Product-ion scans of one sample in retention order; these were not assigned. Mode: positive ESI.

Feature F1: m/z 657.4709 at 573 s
# M/Z	I(rel)
115.0801	3523
117.0954	10000
133.0905	4072
175.1368	6421
233.1794	3264
389.2533	4341
447.2950	5229
505.3366	5410
563.3791	3459
621.4214	3616

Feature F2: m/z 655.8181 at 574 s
# M/Z	I(rel)
117.0954	10000
175.1376	7183
233.1792	4004
389.2528	5698
447.2950	7002
505.3382	4951
563.3765	5454
621.4218	4397
653.4188	6040
653.7656	5073

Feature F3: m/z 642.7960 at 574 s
# M/Z	I(rel)
115.0800	3899
117.0952	10000
133.0896	4036
157.1269	5205
175.1374	6890
233.1777	3613
389.2531	4028
447.2960	5571
505.3364	3464
639.4208	5601

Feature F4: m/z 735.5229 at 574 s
# M/Z	I(rel)
87.0495	3447
99.0856	4714
115.0810	4009
117.0958	10000
133.0908	6255
157.1269	5430
175.1373	8999
177.1178	3928
233.1793	4050
732.4858	3752

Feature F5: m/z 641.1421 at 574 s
# M/Z	I(rel)
117.0957	10000
133.0905	4761
157.1265	4861
175.1369	7920
233.1793	4265
389.2527	4326
447.2938	6392
638.9157	4502
639.1660	5635
639.4210	6519

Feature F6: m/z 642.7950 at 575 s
# M/Z	I(rel)
99.0856	4182
117.0955	10000
133.0899	4585
157.1266	5630
175.1366	7085
389.2520	6611
447.2941	6758
505.3350	6328
563.3775	4675
621.4199	4636

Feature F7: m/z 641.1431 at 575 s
# M/Z	I(rel)
117.0953	10000
133.0906	3953
175.1373	6104
233.1774	3577
389.2542	5972
447.2943	6660
505.3356	5479
563.3784	4377
621.4186	4023
639.4190	4651

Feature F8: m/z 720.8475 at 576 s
# M/Z	I(rel)
89.0653	3999
99.0857	5532
108.0925	2734
115.0804	3069
117.0956	10000
133.0906	5933
157.1270	4348
175.1367	7334
233.1790	4661
717.8049	3030

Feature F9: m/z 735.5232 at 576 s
# M/Z	I(rel)
99.0851	3464
115.0799	3076
117.0963	10000
133.0901	4407
157.1267	4409
175.1363	7568
233.1777	3550
731.8094	3291
732.1473	3804
732.4826	3113

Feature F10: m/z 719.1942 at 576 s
# M/Z	I(rel)
87.0494	3301
99.0854	3809
115.0795	3291
117.0958	10000
133.0901	5952
157.1266	3613
175.1361	6982
177.1169	4492
233.1785	3472
717.4748	4124

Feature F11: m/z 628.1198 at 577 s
# M/Z	I(rel)
115.0799	5112
117.0953	10000
175.1370	9507
233.1777	6421
389.2536	7295
391.2325	5366
447.2932	9229
505.3356	6904
563.3773	5581
621.4199	5630

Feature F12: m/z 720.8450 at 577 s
# M/Z	I(rel)
87.0498	3538
99.0855	4019
115.0805	3938
117.0957	10000
133.0900	5815
157.1277	4128
175.1370	9072
177.1164	3740
233.1786	4795
717.4733	3530

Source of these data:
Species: Mus musculus
Mass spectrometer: impact
Health: healthy
Method: LC-MS C18 positive ESI, maXis Impact
Material: feces
Time: day 3 post-infection
Latitude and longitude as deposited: 32.84 N, 117.26 W
Treatment: uninfected control
Extract: 50% methanol
Infection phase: post
MassIVE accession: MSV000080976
